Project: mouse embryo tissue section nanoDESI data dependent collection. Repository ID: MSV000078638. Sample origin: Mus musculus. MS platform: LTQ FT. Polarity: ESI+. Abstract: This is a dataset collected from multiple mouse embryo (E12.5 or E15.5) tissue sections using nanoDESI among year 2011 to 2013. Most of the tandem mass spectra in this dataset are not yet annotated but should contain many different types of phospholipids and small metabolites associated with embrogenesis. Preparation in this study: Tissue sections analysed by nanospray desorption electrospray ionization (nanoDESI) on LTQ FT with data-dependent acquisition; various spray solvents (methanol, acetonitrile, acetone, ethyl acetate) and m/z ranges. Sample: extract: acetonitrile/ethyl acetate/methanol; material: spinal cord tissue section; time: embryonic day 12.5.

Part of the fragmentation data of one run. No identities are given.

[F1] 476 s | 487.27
high (20–50 %): m/z 328.201 / 375.141 / 399.395 / 426.921 / 468.310 / 477.530
top (> 50 %): m/z 373.930 / 410.748 / 428.933 / 442.657 / 443.303 / 455.264 / 469.298 / 470.312

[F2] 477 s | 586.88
top (> 50 %): m/z 484.653 / 486.084 / 509.864 / 518.093 / 524.815 / 527.133 / 527.785 / 529.445 / 541.433 / 542.579 / 554.838 / 567.644 / 568.559 / 569.348

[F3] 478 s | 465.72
top (> 50 %): m/z 296.193 / 319.084 / 332.751 / 335.027 / 338.240 / 376.148 / 385.074 / 392.356 / 405.238 / 407.033 / 429.111 / 433.356 / 447.422 / 448.244

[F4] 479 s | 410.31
mid (5–20 %): m/z 220.215 / 278.031 / 295.106 / 298.056 / 335.327 / 391.379
high (20–50 %): m/z 221.174 / 222.115 / 249.268
top (> 50 %): m/z 250.246 / 251.229 / 266.169 / 267.187 / 363.309

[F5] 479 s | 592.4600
mid (5–20 %): m/z 419.968
high (20–50 %): m/z 180.145 / 411.364 / 437.074 / 462.932 / 463.684 / 533.665 / 545.547 / 547.242 / 550.159 / 573.404
top (> 50 %): m/z 509.279 / 546.457 / 549.185

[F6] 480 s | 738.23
high (20–50 %): m/z 513.490 / 597.153 / 597.862 / 621.686 / 677.657 / 678.504 / 702.235 / 704.972 / 705.899 / 706.808
top (> 50 %): m/z 372.759 / 590.250 / 679.396 / 695.460

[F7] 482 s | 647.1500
high (20–50 %): m/z 308.818 / 390.293 / 465.017 / 570.013 / 587.474 / 601.470 / 610.659 / 615.557 / 628.777 / 629.560
top (> 50 %): m/z 570.892 / 585.613 / 627.641 / 645.627

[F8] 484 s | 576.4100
high (20–50 %): m/z 320.372 / 329.291 / 336.146 / 406.264 / 424.505 / 515.331 / 518.376 / 544.389 / 557.802 / 558.459
top (> 50 %): m/z 517.333 / 533.171 / 557.007 / 559.286

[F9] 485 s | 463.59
mid (5–20 %): m/z 363.159
high (20–50 %): m/z 377.271 / 396.228 / 403.181 / 417.879 / 418.942 / 431.044 / 444.151 / 445.027 / 445.689
top (> 50 %): m/z 185.149 / 385.329 / 386.932 / 404.969

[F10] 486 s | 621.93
top (> 50 %): m/z 304.900 / 341.208 / 358.902 / 367.808 / 374.341 / 375.380 / 376.343 / 381.095 / 544.849 / 561.634 / 566.528 / 575.375 / 603.535 / 610.151

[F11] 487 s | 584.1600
top (> 50 %): m/z 329.353 / 343.983 / 389.151 / 396.155 / 416.379 / 481.280 / 483.063 / 508.169 / 539.725 / 551.859 / 565.502 / 566.278 / 567.373 / 574.361

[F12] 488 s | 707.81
high (20–50 %): m/z 507.347 / 535.453 / 631.769 / 660.531 / 691.372
top (> 50 %): m/z 384.891 / 571.447 / 630.471 / 631.101 / 662.633 / 675.607 / 676.647 / 689.352 / 690.531

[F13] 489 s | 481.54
high (20–50 %): m/z 225.181 / 301.243 / 323.012 / 371.130 / 419.274 / 422.220 / 448.658
top (> 50 %): m/z 404.674 / 421.359 / 423.220 / 436.258 / 437.266 / 463.217 / 464.422

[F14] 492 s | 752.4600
low (≤ 5 %): m/z 559.734 / 635.302 / 713.206 / 726.460
mid (5–20 %): m/z 361.283 / 538.819 / 719.451 / 733.426 / 734.637
high (20–50 %): m/z 569.564 / 692.730
top (> 50 %): m/z 413.260 / 414.291 / 693.530

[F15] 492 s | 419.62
mid (5–20 %): m/z 275.045 / 293.235 / 339.320 / 341.422 / 360.127 / 361.102 / 374.280 / 387.189 / 388.338 / 390.326 / 401.244 / 402.198
high (20–50 %): m/z 149.178
top (> 50 %): m/z 350.370

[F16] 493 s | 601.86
top (> 50 %): m/z 349.940 / 398.164 / 419.146 / 433.155 / 461.360 / 471.521 / 543.366 / 555.437 / 556.218 / 557.197 / 559.319 / 569.542 / 582.824 / 583.532

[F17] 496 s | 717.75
mid (5–20 %): m/z 318.828 / 533.458 / 534.526 / 575.409 / 591.182 / 592.320 / 671.558 / 684.664
high (20–50 %): m/z 576.185 / 656.827 / 658.439 / 698.166
top (> 50 %): m/z 657.439 / 659.264

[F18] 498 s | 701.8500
mid (5–20 %): m/z 362.293 / 389.203 / 443.375 / 517.484 / 519.454 / 569.026 / 574.456 / 575.329 / 576.392 / 611.341 / 691.703
high (20–50 %): m/z 642.374
top (> 50 %): m/z 641.402 / 643.334

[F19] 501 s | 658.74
high (20–50 %): m/z 384.949 / 585.300 / 614.601
top (> 50 %): m/z 581.885 / 582.855 / 587.241 / 598.878 / 599.496 / 613.557 / 615.545 / 627.389 / 639.554 / 640.318 / 641.399

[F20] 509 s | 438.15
high (20–50 %): m/z 238.219 / 266.247 / 309.296 / 327.228 / 348.845 / 364.082 / 374.849
top (> 50 %): m/z 210.249 / 251.259 / 280.245 / 338.124 / 363.191 / 392.462 / 420.380

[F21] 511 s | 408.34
mid (5–20 %): m/z 220.224 / 222.265 / 267.208 / 278.229 / 292.197 / 294.181 / 349.211 / 377.366 / 390.320
high (20–50 %): m/z 221.150 / 249.243
top (> 50 %): m/z 250.294 / 266.167 / 362.289

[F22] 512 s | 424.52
low (≤ 5 %): m/z 278.204 / 294.113 / 365.295 / 391.303 / 393.267 / 394.271 / 406.388
mid (5–20 %): m/z 222.027 / 282.288 / 378.293
high (20–50 %): m/z 265.111 / 266.139 / 310.145
top (> 50 %): m/z 237.189

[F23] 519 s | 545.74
mid (5–20 %): m/z 377.011 / 399.165 / 419.668 / 420.988 / 498.218 / 502.508 / 503.321 / 512.977 / 527.710 / 528.672
high (20–50 %): m/z 486.306 / 487.349 / 526.696
top (> 50 %): m/z 485.254

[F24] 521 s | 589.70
mid (5–20 %): m/z 204.140 / 251.177 / 447.450 / 543.533
high (20–50 %): m/z 250.231 / 369.681 / 527.829 / 529.311 / 546.972 / 570.347 / 572.504
top (> 50 %): m/z 531.329 / 544.344 / 571.497

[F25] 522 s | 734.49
mid (5–20 %): m/z 478.493 / 505.571 / 508.496 / 586.118 / 659.240 / 675.409 / 715.589 / 716.878
high (20–50 %): m/z 565.969 / 587.334 / 673.476 / 674.353 / 703.508
top (> 50 %): m/z 701.761

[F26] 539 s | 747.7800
mid (5–20 %): m/z 386.344 / 463.370 / 563.525 / 600.920 / 605.417 / 623.576 / 689.350 / 704.453 / 714.408 / 715.208 / 729.591
high (20–50 %): m/z 728.521
top (> 50 %): m/z 687.288 / 703.353

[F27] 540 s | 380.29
mid (5–20 %): m/z 230.049
high (20–50 %): m/z 221.133 / 232.147 / 266.299 / 321.142 / 323.297 / 335.333 / 347.248 / 348.266 / 349.366 / 363.239
top (> 50 %): m/z 301.230 / 361.233 / 362.261

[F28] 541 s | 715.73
high (20–50 %): m/z 376.400 / 377.363 / 625.953 / 639.913 / 658.417 / 671.203 / 672.272 / 696.444 / 697.503 / 698.628
top (> 50 %): m/z 639.017 / 655.329 / 656.347 / 657.276

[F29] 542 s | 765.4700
high (20–50 %): m/z 633.242 / 732.586 / 733.859
top (> 50 %): m/z 623.553 / 688.508 / 689.118 / 705.210 / 706.402 / 719.812 / 721.117 / 726.121 / 734.925 / 746.723 / 747.765

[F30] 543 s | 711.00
high (20–50 %): m/z 569.969 / 598.986 / 635.013 / 666.603 / 690.540 / 709.338
top (> 50 %): m/z 571.238 / 582.167 / 633.530 / 651.749 / 652.512 / 677.477 / 692.393 / 693.563

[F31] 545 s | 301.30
mid (5–20 %): m/z 171.168 / 187.991 / 191.228 / 199.046 / 212.267 / 243.201 / 246.205 / 283.200
high (20–50 %): m/z 154.066 / 170.049 / 240.305 / 272.169
top (> 50 %): m/z 245.132 / 282.332

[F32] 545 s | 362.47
mid (5–20 %): m/z 203.198 / 317.280
high (20–50 %): m/z 186.064 / 230.061 / 250.010 / 251.202 / 269.325 / 291.333 / 305.221 / 330.266 / 345.285
top (> 50 %): m/z 214.038 / 303.253 / 344.265

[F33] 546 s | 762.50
low (≤ 5 %): m/z 497.166 / 506.363 / 639.479 / 720.331
mid (5–20 %): m/z 402.290 / 479.267 / 637.293 / 638.432 / 679.403 / 702.391 / 703.478 / 718.626
high (20–50 %): m/z 621.490
top (> 50 %): m/z 719.367

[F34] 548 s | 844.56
low (≤ 5 %): m/z 660.648 / 662.465 / 663.450 / 699.407 / 759.409 / 760.455 / 762.366 / 798.424
mid (5–20 %): m/z 661.396 / 761.420 / 783.544 / 784.730 / 786.363
top (> 50 %): m/z 785.420

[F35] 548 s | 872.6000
low (≤ 5 %): m/z 690.322 / 691.590 / 737.646 / 787.387 / 789.574 / 854.297
mid (5–20 %): m/z 688.278 / 689.340 / 785.537 / 788.570 / 811.644
high (20–50 %): m/z 812.426 / 814.489
top (> 50 %): m/z 813.366

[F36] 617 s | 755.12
low (≤ 5 %): m/z 549.505
mid (5–20 %): m/z 572.462 / 696.434
high (20–50 %): m/z 571.410
top (> 50 %): m/z 695.343

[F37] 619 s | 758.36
low (≤ 5 %): m/z 441.310 / 478.406 / 500.304 / 551.509 / 552.638 / 699.466
mid (5–20 %): m/z 573.466 / 574.486
top (> 50 %): m/z 697.443 / 698.411

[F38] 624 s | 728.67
low (≤ 5 %): m/z 523.559 / 524.548 / 543.482 / 605.559 / 629.377 / 631.452 / 683.258
mid (5–20 %): m/z 544.495 / 546.495
high (20–50 %): m/z 545.428 / 667.940 / 670.487
top (> 50 %): m/z 668.722 / 669.478

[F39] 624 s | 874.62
low (≤ 5 %): m/z 657.381 / 785.435
mid (5–20 %): m/z 689.282 / 690.320 / 691.324 / 786.402 / 787.475 / 789.456 / 790.434 / 791.519 / 816.375
top (> 50 %): m/z 813.442 / 814.442 / 815.423

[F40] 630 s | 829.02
low (≤ 5 %): m/z 544.256 / 644.218 / 647.472 / 744.391 / 746.495 / 754.539 / 785.428
mid (5–20 %): m/z 646.493 / 745.421 / 767.422
high (20–50 %): m/z 645.456 / 770.429
top (> 50 %): m/z 768.479 / 769.446

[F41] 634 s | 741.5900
low (≤ 5 %): m/z 535.469 / 557.461 / 577.615 / 578.541 / 600.586 / 616.168 / 617.407 / 683.293
mid (5–20 %): m/z 558.279 / 599.505 / 698.480
high (20–50 %): m/z 697.378
top (> 50 %): m/z 681.443 / 682.424

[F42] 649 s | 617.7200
mid (5–20 %): m/z 360.293 / 362.435 / 485.109 / 544.227 / 571.079
high (20–50 %): m/z 335.361 / 542.369 / 558.190 / 559.256 / 560.364 / 570.263 / 572.288
top (> 50 %): m/z 361.334 / 557.267

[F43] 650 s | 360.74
high (20–50 %): m/z 164.174 / 227.156 / 230.202 / 231.820 / 247.820 / 264.095 / 301.142 / 323.888 / 329.326 / 343.079
top (> 50 %): m/z 213.957 / 226.066 / 241.978 / 301.974

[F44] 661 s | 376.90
mid (5–20 %): m/z 186.109 / 202.056 / 246.060 / 263.287 / 287.264 / 302.045 / 304.043 / 304.991 / 317.037 / 340.050
high (20–50 %): m/z 259.876 / 264.167 / 317.960
top (> 50 %): m/z 230.141

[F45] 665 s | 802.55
low (≤ 5 %): m/z 617.433 / 618.219 / 621.519 / 660.765 / 661.506 / 719.377 / 744.305 / 757.755
mid (5–20 %): m/z 619.461 / 741.636 / 758.708 / 759.487
top (> 50 %): m/z 742.444 / 743.408

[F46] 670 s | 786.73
low (≤ 5 %): m/z 463.344 / 646.550 / 704.450 / 728.603
mid (5–20 %): m/z 601.718 / 602.550 / 645.437 / 703.380 / 725.537 / 742.677 / 744.468
high (20–50 %): m/z 727.486 / 743.409
top (> 50 %): m/z 726.470

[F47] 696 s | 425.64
low (≤ 5 %): m/z 223.205 / 308.229 / 379.358
mid (5–20 %): m/z 222.215 / 238.177 / 267.268 / 282.166 / 283.111 / 310.054 / 365.237 / 378.103
high (20–50 %): m/z 265.149 / 266.251
top (> 50 %): m/z 237.004

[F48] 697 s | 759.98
low (≤ 5 %): m/z 480.406 / 504.298 / 552.711 / 576.551 / 630.339 / 656.441 / 683.536 / 716.061
mid (5–20 %): m/z 574.445 / 575.469 / 698.582 / 701.467
high (20–50 %): m/z 700.579
top (> 50 %): m/z 699.481

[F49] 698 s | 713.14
mid (5–20 %): m/z 470.145 / 566.410 / 579.776 / 596.548 / 671.509 / 676.964
high (20–50 %): m/z 571.388 / 652.219 / 654.488 / 655.411 / 656.020 / 669.557
top (> 50 %): m/z 653.440 / 667.880

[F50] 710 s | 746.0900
low (≤ 5 %): m/z 501.507 / 542.370 / 560.223 / 562.285 / 622.842 / 700.785 / 701.801
mid (5–20 %): m/z 385.974 / 605.553 / 621.488
high (20–50 %): m/z 687.358
top (> 50 %): m/z 685.443 / 686.365 / 703.482

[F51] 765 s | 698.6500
mid (5–20 %): m/z 515.387 / 571.417 / 573.668 / 579.917 / 585.460 / 623.191 / 638.312 / 640.566 / 668.680 / 680.620 / 681.571
high (20–50 %): m/z 361.385
top (> 50 %): m/z 360.284 / 639.435

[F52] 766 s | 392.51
mid (5–20 %): m/z 232.191 / 244.072 / 290.036 / 333.174 / 349.245 / 356.228
high (20–50 %): m/z 201.942 / 250.301 / 264.187 / 276.092 / 361.316
top (> 50 %): m/z 246.031 / 280.193 / 374.299

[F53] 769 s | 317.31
low (≤ 5 %): m/z 206.122 / 242.102 / 274.002 / 300.283
mid (5–20 %): m/z 154.199 / 204.036 / 207.148 / 228.142 / 239.269 / 260.131 / 272.045
high (20–50 %): m/z 186.069 / 202.054
top (> 50 %): m/z 170.129

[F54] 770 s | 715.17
mid (5–20 %): m/z 546.623 / 594.658 / 628.093
high (20–50 %): m/z 531.565 / 548.289 / 551.841 / 581.966 / 625.436 / 657.470 / 678.739 / 696.641
top (> 50 %): m/z 568.162 / 655.381 / 656.378

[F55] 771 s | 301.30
mid (5–20 %): m/z 180.999 / 188.153 / 223.251 / 226.120 / 243.198 / 283.238
high (20–50 %): m/z 186.085 / 240.270 / 242.112 / 272.191 / 282.176
top (> 50 %): m/z 154.169 / 170.078 / 245.113

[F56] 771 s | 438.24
high (20–50 %): m/z 266.169 / 278.149 / 305.981 / 361.125 / 362.363 / 364.168 / 376.993 / 391.360 / 406.336 / 420.385 / 421.178
top (> 50 %): m/z 363.098 / 379.207 / 407.349

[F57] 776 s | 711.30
high (20–50 %): m/z 384.166 / 542.824 / 569.445 / 598.014 / 636.748
top (> 50 %): m/z 548.839 / 564.335 / 577.070 / 580.146 / 653.365 / 667.600 / 675.471 / 693.553 / 694.695

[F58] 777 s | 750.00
high (20–50 %): m/z 567.266 / 576.702 / 607.343 / 608.590 / 615.546 / 617.925 / 625.556 / 689.501 / 706.607 / 707.545 / 716.044 / 717.495
top (> 50 %): m/z 691.279 / 705.393

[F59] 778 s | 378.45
mid (5–20 %): m/z 214.114 / 266.097 / 288.080 / 319.342 / 332.991 / 345.336
high (20–50 %): m/z 186.128 / 202.017 / 207.161 / 231.160 / 232.009 / 245.969 / 362.122
top (> 50 %): m/z 230.096

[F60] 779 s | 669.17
top (> 50 %): m/z 280.211 / 337.968 / 454.202 / 505.768 / 518.433 / 537.373 / 577.950 / 592.036 / 596.106 / 606.869 / 610.424 / 629.622 / 632.366 / 636.112

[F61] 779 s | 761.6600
mid (5–20 %): m/z 504.540 / 580.458 / 601.931 / 614.386 / 724.967 / 742.656
high (20–50 %): m/z 621.551 / 686.675 / 702.685 / 717.285 / 718.898 / 729.685
top (> 50 %): m/z 701.440 / 719.546

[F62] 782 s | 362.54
high (20–50 %): m/z 214.183 / 231.050 / 232.145 / 236.170 / 268.815 / 272.168 / 273.057 / 287.184 / 325.909 / 333.302
top (> 50 %): m/z 186.079 / 216.176 / 230.099 / 332.400

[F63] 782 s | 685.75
high (20–50 %): m/z 299.301 / 568.066 / 613.701 / 625.229 / 627.490 / 642.526 / 647.750 / 649.097 / 653.242 / 667.501
top (> 50 %): m/z 290.911 / 519.216 / 636.039 / 641.278

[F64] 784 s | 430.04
mid (5–20 %): m/z 202.066 / 339.152 / 412.231
high (20–50 %): m/z 210.122 / 242.081 / 282.029 / 317.151 / 318.049 / 341.003 / 355.388 / 371.207 / 371.989 / 384.992
top (> 50 %): m/z 311.380

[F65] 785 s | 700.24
mid (5–20 %): m/z 517.416 / 572.015 / 609.082 / 638.868 / 639.543 / 640.287 / 642.312 / 653.736
high (20–50 %): m/z 360.322 / 567.970 / 626.452
top (> 50 %): m/z 361.301 / 362.426 / 641.358

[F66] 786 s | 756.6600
low (≤ 5 %): m/z 478.574 / 500.495 / 550.615 / 551.576 / 571.587 / 574.358 / 713.584
mid (5–20 %): m/z 572.456 / 695.421 / 698.382
high (20–50 %): m/z 573.479
top (> 50 %): m/z 696.447 / 697.465

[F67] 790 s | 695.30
mid (5–20 %): m/z 356.333 / 399.369 / 411.299 / 515.680 / 549.475 / 631.416 / 648.669 / 693.748
high (20–50 %): m/z 570.748 / 634.379 / 635.395 / 653.506
top (> 50 %): m/z 571.655 / 637.409

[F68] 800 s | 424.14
low (≤ 5 %): m/z 250.070 / 294.114 / 308.330 / 363.103 / 364.009 / 365.242 / 393.311
mid (5–20 %): m/z 222.122 / 282.166 / 310.181 / 378.164
high (20–50 %): m/z 265.130 / 266.120
top (> 50 %): m/z 236.998

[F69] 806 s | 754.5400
low (≤ 5 %): m/z 549.001 / 549.680 / 693.440
high (20–50 %): m/z 571.382 / 694.656
top (> 50 %): m/z 695.430

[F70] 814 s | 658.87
high (20–50 %): m/z 318.867 / 355.692 / 373.328 / 400.214 / 587.319 / 600.450 / 647.412
top (> 50 %): m/z 431.292 / 599.361 / 625.369 / 627.534 / 640.297 / 641.304 / 646.139

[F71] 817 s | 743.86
low (≤ 5 %): m/z 517.538 / 560.465 / 578.554 / 601.491 / 619.505 / 630.596 / 701.711 / 724.635 / 725.591
mid (5–20 %): m/z 559.480 / 685.424 / 699.605
high (20–50 %): m/z 684.460
top (> 50 %): m/z 683.435

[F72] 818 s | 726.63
low (≤ 5 %): m/z 364.433 / 365.253 / 389.725 / 682.538 / 683.590 / 693.219 / 694.422 / 707.704 / 709.704
mid (5–20 %): m/z 542.594 / 543.511 / 601.514
top (> 50 %): m/z 666.432 / 667.455

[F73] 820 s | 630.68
mid (5–20 %): m/z 370.244 / 374.318 / 599.603
high (20–50 %): m/z 391.687 / 554.827 / 570.745 / 572.453 / 584.344 / 600.819 / 612.232 / 613.457 / 614.634
top (> 50 %): m/z 518.300 / 571.402

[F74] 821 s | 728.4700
low (≤ 5 %): m/z 374.353 / 523.605 / 544.084 / 615.721 / 667.522 / 680.135 / 684.741 / 712.272 / 714.118
mid (5–20 %): m/z 670.390 / 706.890
high (20–50 %): m/z 545.473 / 668.553
top (> 50 %): m/z 669.402

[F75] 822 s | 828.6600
low (≤ 5 %): m/z 646.067
mid (5–20 %): m/z 503.353 / 647.008 / 696.601 / 744.024 / 768.569
high (20–50 %): m/z 645.300 / 785.362
top (> 50 %): m/z 769.386 / 770.286

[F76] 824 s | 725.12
mid (5–20 %): m/z 385.952 / 542.548 / 600.652 / 610.080 / 649.911 / 682.612 / 692.139 / 711.796
high (20–50 %): m/z 417.184 / 664.395 / 665.940 / 681.559 / 683.462
top (> 50 %): m/z 666.570

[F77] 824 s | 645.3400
high (20–50 %): m/z 318.022 / 381.461 / 443.940 / 496.143 / 517.115 / 531.982 / 586.250 / 600.364 / 601.563 / 608.276 / 626.318 / 628.343
top (> 50 %): m/z 585.359 / 587.366

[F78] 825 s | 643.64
high (20–50 %): m/z 252.299 / 508.202 / 525.992 / 531.106 / 575.367 / 579.385 / 583.697 / 607.019 / 620.080 / 629.486
top (> 50 %): m/z 392.684 / 412.251 / 585.239 / 614.252

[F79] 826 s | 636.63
mid (5–20 %): m/z 292.268 / 502.030 / 506.313 / 560.727 / 589.857 / 590.587
high (20–50 %): m/z 326.016 / 577.387 / 587.314 / 599.133 / 611.852
top (> 50 %): m/z 390.394 / 435.659 / 622.333

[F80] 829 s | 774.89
mid (5–20 %): m/z 386.362 / 483.182 / 501.278
high (20–50 %): m/z 543.489 / 661.941 / 711.452 / 714.370 / 730.476 / 732.669 / 756.218
top (> 50 %): m/z 332.401 / 663.167 / 717.330 / 731.248

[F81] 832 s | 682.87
high (20–50 %): m/z 366.961 / 399.379 / 480.238 / 518.338 / 554.956 / 581.009 / 606.946 / 638.904 / 652.251 / 665.140
top (> 50 %): m/z 285.288 / 325.822 / 570.336 / 672.820

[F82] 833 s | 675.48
low (≤ 5 %): m/z 320.778 / 323.653 / 338.972 / 380.108 / 544.998 / 584.927 / 601.231 / 616.356 / 630.399 / 632.421 / 655.236
mid (5–20 %): m/z 615.436 / 617.349
top (> 50 %): m/z 338.259

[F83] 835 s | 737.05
mid (5–20 %): m/z 659.755
high (20–50 %): m/z 572.920 / 600.372 / 604.736 / 649.332 / 660.932 / 674.899 / 676.189 / 677.171 / 678.449 / 724.927
top (> 50 %): m/z 566.171 / 590.350 / 612.298

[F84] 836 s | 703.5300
mid (5–20 %): m/z 436.126 / 532.626 / 590.282 / 613.844 / 625.860 / 627.539 / 644.419 / 658.750 / 665.483 / 672.370
high (20–50 %): m/z 366.312 / 629.601 / 645.396
top (> 50 %): m/z 643.327

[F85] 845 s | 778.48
mid (5–20 %): m/z 424.479 / 481.272 / 596.529 / 630.399 / 654.912 / 663.154 / 735.369 / 736.809 / 745.591 / 759.258
high (20–50 %): m/z 441.274 / 595.605 / 718.432
top (> 50 %): m/z 719.399

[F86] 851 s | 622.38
high (20–50 %): m/z 353.203 / 364.875 / 437.982 / 439.356 / 515.057 / 544.899 / 546.025 / 549.385 / 579.164 / 601.715 / 612.003
top (> 50 %): m/z 373.159 / 406.083 / 445.872

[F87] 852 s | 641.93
high (20–50 %): m/z 334.166 / 341.218 / 385.026 / 565.867 / 597.127 / 605.643 / 611.361 / 624.128
top (> 50 %): m/z 409.700 / 581.538 / 582.750 / 583.645 / 623.143 / 625.118

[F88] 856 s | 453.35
high (20–50 %): m/z 282.231 / 293.034 / 338.320 / 376.962 / 422.254
top (> 50 %): m/z 265.221 / 390.385 / 394.130 / 395.024 / 406.278 / 407.353 / 420.022 / 435.298 / 436.485

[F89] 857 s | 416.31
mid (5–20 %): m/z 226.056 / 301.134 / 355.296 / 357.324 / 383.401 / 397.413 / 399.309
high (20–50 %): m/z 246.238 / 302.269 / 303.318 / 304.283 / 371.393 / 398.073
top (> 50 %): m/z 338.401

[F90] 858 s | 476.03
high (20–50 %): m/z 329.239 / 391.001 / 415.237 / 418.331 / 429.659 / 432.378 / 433.424 / 438.894 / 459.311
top (> 50 %): m/z 335.237 / 417.318 / 431.034 / 457.446 / 458.227

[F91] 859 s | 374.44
high (20–50 %): m/z 202.046 / 207.210 / 226.059 / 261.236 / 262.065 / 284.085 / 292.166 / 298.073 / 342.190
top (> 50 %): m/z 228.174 / 316.201 / 329.165 / 356.190 / 357.244
